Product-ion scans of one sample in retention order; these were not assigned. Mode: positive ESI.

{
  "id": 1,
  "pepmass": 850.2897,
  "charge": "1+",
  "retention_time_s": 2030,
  "peakList": [[221.0843,999],[239.0948,971],[225.0427,856],[241.0925,611],[223.0819,594],[149.0447,566],[227.0404,535],[240.0957,517],[222.0850,487],[301.0594,450],[226.0433,417],[297.1012,400],[299.0616,383],[295.1030,372],[167.0553,357],[371.1201,293],[300.0623,292],[296.1037,266],[73.0470,209],[151.0418,186],[283.0486,178],[370.1226,155],[150.0452,150],[302.0598,147],[369.1220,134],[298.1017,132],[281.0511,127],[169.0524,121],[242.0932,117],[372.1196,110],[224.0830,109],[282.0520,106],[357.0679,97],[315.1110,94],[228.0419,85],[91.0574,85]]
}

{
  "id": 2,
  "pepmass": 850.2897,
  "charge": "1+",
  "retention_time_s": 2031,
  "peakList": [[239.0950,999],[221.0844,965],[225.0429,906],[241.0928,905],[223.0822,874],[240.0957,759],[227.0405,746],[222.0851,745],[301.0600,643],[149.0447,621],[226.0434,522],[297.1017,477],[167.0553,450],[668.6321,430],[300.0624,398],[302.0602,368],[242.0936,348],[299.0620,347],[295.1036,337],[296.1040,330],[73.0468,311],[224.0828,292],[298.1022,278],[371.1215,266],[151.0416,244],[283.0494,216],[150.0450,213],[228.0415,203],[372.1208,195],[169.0522,180],[792.6230,171],[168.0560,168],[370.1239,161],[282.0522,151],[373.1201,134],[184.0725,131]]
}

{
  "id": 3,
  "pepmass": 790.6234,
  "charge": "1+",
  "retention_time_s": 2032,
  "peakList": [[184.0731,999],[185.0765,200],[186.0780,90],[86.0961,56]]
}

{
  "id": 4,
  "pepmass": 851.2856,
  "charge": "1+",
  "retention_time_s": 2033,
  "peakList": [[223.0818,999],[241.0928,948],[227.0402,899],[239.0950,899],[221.0843,895],[225.0426,652],[240.0957,628],[149.0445,622],[301.0601,595],[222.0850,583],[226.0431,517],[297.1015,500],[167.0553,410],[151.0416,382],[302.0599,355],[224.0831,347],[242.0932,341],[298.1025,300],[299.0613,290],[295.1032,275],[371.1199,273],[228.0417,266],[73.0468,261],[184.0730,257],[150.0450,244],[303.0580,235],[372.1212,231],[300.0623,229],[296.1043,225],[299.0995,205],[373.1178,198],[169.0520,187],[283.0489,183],[243.0908,178],[225.0802,170],[229.0379,159]]
}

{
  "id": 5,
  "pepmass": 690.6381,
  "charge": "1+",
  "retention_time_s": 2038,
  "peakList": [[690.6367,999],[184.0728,130],[67.0653,19],[130.1356,18]]
}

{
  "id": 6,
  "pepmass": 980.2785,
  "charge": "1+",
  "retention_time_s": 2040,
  "peakList": [[299.0619,999],[359.0286,667],[149.0446,626],[301.0602,579],[360.0296,578],[300.0619,561],[356.0703,543],[355.0703,519],[239.0952,495],[221.0842,493],[225.0426,483],[167.0554,451],[361.0274,448],[357.0684,389],[281.0515,337],[240.0955,272],[431.0876,263],[222.0847,250],[341.0182,240],[430.0900,209],[415.0369,206],[416.0380,194],[343.0184,192],[285.0099,186],[417.0359,167],[429.0894,163],[241.0921,160],[342.0189,152],[358.0679,150],[432.0880,149],[226.0425,139],[91.0572,125],[282.0512,125],[227.0425,120],[344.9790,120],[286.0097,112]]
}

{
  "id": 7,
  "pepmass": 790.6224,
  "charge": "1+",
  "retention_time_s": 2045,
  "peakList": [[184.0731,999],[185.0765,214],[186.0777,109]]
}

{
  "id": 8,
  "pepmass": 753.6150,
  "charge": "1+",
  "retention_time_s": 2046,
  "peakList": [[184.0731,999],[185.0764,232],[186.0775,112]]
}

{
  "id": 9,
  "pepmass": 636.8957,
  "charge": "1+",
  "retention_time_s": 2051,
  "peakList": [[264.2682,999],[282.2788,139],[250.2525,116],[252.2681,90],[618.6169,56]]
}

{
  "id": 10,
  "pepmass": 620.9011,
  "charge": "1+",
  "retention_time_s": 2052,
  "peakList": [[265.2716,999],[264.2683,678],[266.2750,349],[283.2821,149],[412.7701,108],[282.2794,102],[251.2560,97],[253.2718,82],[252.2650,74],[454.8177,64],[250.2530,61],[511.8524,60],[427.7566,60],[469.8055,46],[602.6177,44],[496.8652,44],[284.2849,44],[384.7747,43],[538.9117,42]]
}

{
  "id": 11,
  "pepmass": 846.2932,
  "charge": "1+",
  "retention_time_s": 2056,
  "peakList": [[239.0947,999],[221.0841,904],[225.0425,795],[299.0617,581],[295.1030,487],[149.0445,402],[369.1221,293],[167.0552,235],[281.0512,187],[227.0219,155],[73.0467,105],[355.0707,89],[313.1132,88],[91.0572,42]]
}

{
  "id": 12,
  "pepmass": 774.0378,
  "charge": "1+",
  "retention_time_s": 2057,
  "peakList": [[314.3051,999],[184.0725,151],[239.0944,64],[466.8761,59],[221.0849,57],[540.9106,53],[508.9306,50],[225.0420,49],[424.8260,46]]
}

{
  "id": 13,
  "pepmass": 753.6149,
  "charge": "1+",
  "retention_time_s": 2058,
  "peakList": [[184.0732,999],[185.0766,235],[186.0777,103],[570.5486,41]]
}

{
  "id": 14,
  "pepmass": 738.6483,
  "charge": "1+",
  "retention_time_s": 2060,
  "peakList": [[184.0732,999],[185.0765,126],[86.0963,43]]
}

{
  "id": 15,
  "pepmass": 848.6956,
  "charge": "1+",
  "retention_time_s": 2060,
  "peakList": [[848.6924,999],[184.0728,608],[239.0949,88],[221.0841,82],[225.0438,69],[86.0962,53],[299.0619,46],[768.4484,39],[533.9828,38],[105.0846,30]]
}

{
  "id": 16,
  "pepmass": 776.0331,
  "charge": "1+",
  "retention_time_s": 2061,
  "peakList": [[510.9151,999],[384.7747,763],[468.8689,601],[426.8203,540],[514.8387,500],[542.9057,500],[356.7791,372],[441.8090,336],[483.8569,325],[605.9891,310],[578.9303,278],[552.9603,237],[715.9739,234],[400.7699,218],[399.7636,179],[591.9374,171],[526.9044,147],[472.7914,145],[495.8456,140],[515.8477,137],[442.8169,125],[184.0722,104],[564.8727,95],[563.9459,80],[734.2818,77],[567.3438,71],[355.0674,67],[243.7766,59]]
}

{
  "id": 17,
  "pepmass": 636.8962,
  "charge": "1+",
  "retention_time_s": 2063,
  "peakList": [[264.2681,999],[282.2784,156],[386.7725,155],[250.2522,129],[252.2687,110],[400.7686,109],[356.7792,104],[428.8199,92],[384.7748,81],[470.8746,75],[442.8139,73],[554.9551,71],[428.7619,65],[358.7799,57],[512.9147,56],[454.8125,50],[618.6160,42]]
}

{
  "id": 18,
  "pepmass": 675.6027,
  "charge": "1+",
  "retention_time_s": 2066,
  "peakList": [[675.5988,999],[184.0725,549],[362.3029,107],[383.7799,97],[551.9634,67],[355.7842,56],[425.8307,53],[467.8735,49],[251.2604,39],[396.6554,37],[509.9230,37],[440.8114,37]]
}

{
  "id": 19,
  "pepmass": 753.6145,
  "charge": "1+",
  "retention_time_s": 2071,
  "peakList": [[184.0732,999],[185.0765,250],[186.0776,107]]
}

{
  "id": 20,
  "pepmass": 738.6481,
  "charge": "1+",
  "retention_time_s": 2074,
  "peakList": [[184.0732,999],[185.0763,163]]
}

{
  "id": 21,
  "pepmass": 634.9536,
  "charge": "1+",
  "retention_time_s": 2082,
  "peakList": [[266.2839,999],[368.3889,287],[616.6396,277],[284.2945,181],[384.7757,160],[426.8233,111],[356.7794,77],[468.8710,65],[552.9639,54],[399.7628,53],[510.9178,50]]
}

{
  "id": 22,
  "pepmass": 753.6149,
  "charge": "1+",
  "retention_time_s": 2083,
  "peakList": [[184.0731,999],[185.0765,247],[186.0777,95],[570.5481,49]]
}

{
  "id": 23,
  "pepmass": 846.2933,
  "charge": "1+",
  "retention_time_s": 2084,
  "peakList": [[239.0951,999],[221.0845,836],[225.0430,800],[299.0623,553],[295.1038,480],[149.0448,319],[369.1230,296],[167.0554,247],[281.0520,200],[184.0732,185],[227.0234,92],[313.1140,75],[355.0703,70],[73.0467,62],[359.0244,50],[167.1145,48],[755.1351,47]]
}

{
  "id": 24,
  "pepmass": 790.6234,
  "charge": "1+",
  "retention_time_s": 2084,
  "peakList": [[184.0731,999],[185.0765,212],[186.0775,101]]
}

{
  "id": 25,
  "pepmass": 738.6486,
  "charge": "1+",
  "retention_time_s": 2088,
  "peakList": [[184.0732,999],[185.0767,134]]
}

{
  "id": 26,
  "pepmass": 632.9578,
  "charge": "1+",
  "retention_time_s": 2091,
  "peakList": [[264.2683,999],[282.2793,138],[382.7806,137],[278.2842,120],[252.2677,107],[424.8269,81],[354.7865,79],[466.8740,71],[508.9214,52],[550.9681,41],[481.8621,40]]
}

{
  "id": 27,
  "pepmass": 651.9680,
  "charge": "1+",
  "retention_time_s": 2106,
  "peakList": [[264.2683,999],[265.2716,750],[282.2791,139],[283.2822,127],[252.2681,107],[633.6375,75],[253.2717,71]]
}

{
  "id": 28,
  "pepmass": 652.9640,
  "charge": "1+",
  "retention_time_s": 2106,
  "peakList": [[265.2716,999],[264.2682,832],[266.2748,392],[283.2825,173],[552.9639,128],[468.8688,128],[384.7750,111],[282.2796,107],[634.6426,99],[510.9168,88],[253.2715,86],[426.8224,86],[525.9036,75],[252.2685,75],[284.2862,60],[399.7640,50],[441.8110,49],[616.6297,49],[356.7804,48],[483.8565,45],[254.2748,45]]
}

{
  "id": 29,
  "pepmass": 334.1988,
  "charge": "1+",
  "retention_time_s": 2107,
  "peakList": [[334.1984,999],[135.0793,35],[56.9702,34],[188.1420,33],[234.2255,31]]
}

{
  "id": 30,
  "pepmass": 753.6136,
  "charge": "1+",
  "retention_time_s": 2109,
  "peakList": [[184.0731,999],[185.0765,253],[186.0776,100]]
}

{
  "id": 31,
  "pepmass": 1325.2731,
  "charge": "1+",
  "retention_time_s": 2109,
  "peakList": [[674.6325,999],[673.6290,985],[672.6254,305],[675.6337,303],[595.2552,57],[678.1117,48],[356.4158,41]]
}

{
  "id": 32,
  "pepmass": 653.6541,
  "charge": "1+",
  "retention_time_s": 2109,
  "peakList": [[265.2720,999],[266.2753,753],[264.2686,602],[267.2790,181],[283.2819,142],[635.6457,138],[284.2865,107],[253.2713,107],[252.2686,86],[254.2767,77],[385.7726,64],[553.9615,62],[282.2791,57],[617.6369,49],[285.2910,46],[469.8689,45]]
}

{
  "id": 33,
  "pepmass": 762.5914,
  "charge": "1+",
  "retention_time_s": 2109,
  "peakList": [[184.0731,999],[185.0765,220],[186.0777,103]]
}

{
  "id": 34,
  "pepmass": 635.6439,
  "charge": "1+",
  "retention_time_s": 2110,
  "peakList": [[265.2717,999],[266.2751,643],[264.2684,454],[283.2820,148],[267.2790,127],[253.2720,124],[635.6430,95],[284.2859,88],[282.2792,61],[254.2754,46],[252.2668,42]]
}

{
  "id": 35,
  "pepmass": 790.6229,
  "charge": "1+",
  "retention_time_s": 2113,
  "peakList": [[184.0732,999],[185.0765,186],[186.0780,108],[86.0961,56]]
}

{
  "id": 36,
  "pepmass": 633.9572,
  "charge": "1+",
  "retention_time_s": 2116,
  "peakList": [[264.2682,999],[265.2717,734],[282.2792,149],[283.2827,117],[252.2682,99],[253.2714,73],[383.7802,70],[425.8260,58],[355.7843,46]]
}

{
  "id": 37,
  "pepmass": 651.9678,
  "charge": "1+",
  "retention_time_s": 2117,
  "peakList": [[264.2686,999],[265.2721,778],[282.2797,198],[551.9687,150],[283.2829,149],[425.8253,135],[252.2682,130],[467.8730,123],[253.2730,100],[633.6390,91],[383.7793,82],[509.9167,79],[355.7806,46],[440.8151,44]]
}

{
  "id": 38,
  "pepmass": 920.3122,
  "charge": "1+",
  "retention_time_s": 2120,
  "peakList": [[239.0950,999],[225.0428,942],[221.0844,932],[299.0616,661],[295.1030,526],[149.0448,433],[369.1218,297],[167.0554,280],[281.0512,201],[227.0221,154],[313.1135,118],[355.0696,117],[285.0103,40]]
}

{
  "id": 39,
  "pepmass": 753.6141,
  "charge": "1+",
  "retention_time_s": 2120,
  "peakList": [[184.0731,999],[185.0764,268],[186.0777,100]]
}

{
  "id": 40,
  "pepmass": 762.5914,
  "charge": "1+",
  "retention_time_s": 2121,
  "peakList": [[184.0731,999],[185.0765,227],[186.0777,105]]
}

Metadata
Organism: Homo sapiens
Acquired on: Orbitrap Eclipse
Study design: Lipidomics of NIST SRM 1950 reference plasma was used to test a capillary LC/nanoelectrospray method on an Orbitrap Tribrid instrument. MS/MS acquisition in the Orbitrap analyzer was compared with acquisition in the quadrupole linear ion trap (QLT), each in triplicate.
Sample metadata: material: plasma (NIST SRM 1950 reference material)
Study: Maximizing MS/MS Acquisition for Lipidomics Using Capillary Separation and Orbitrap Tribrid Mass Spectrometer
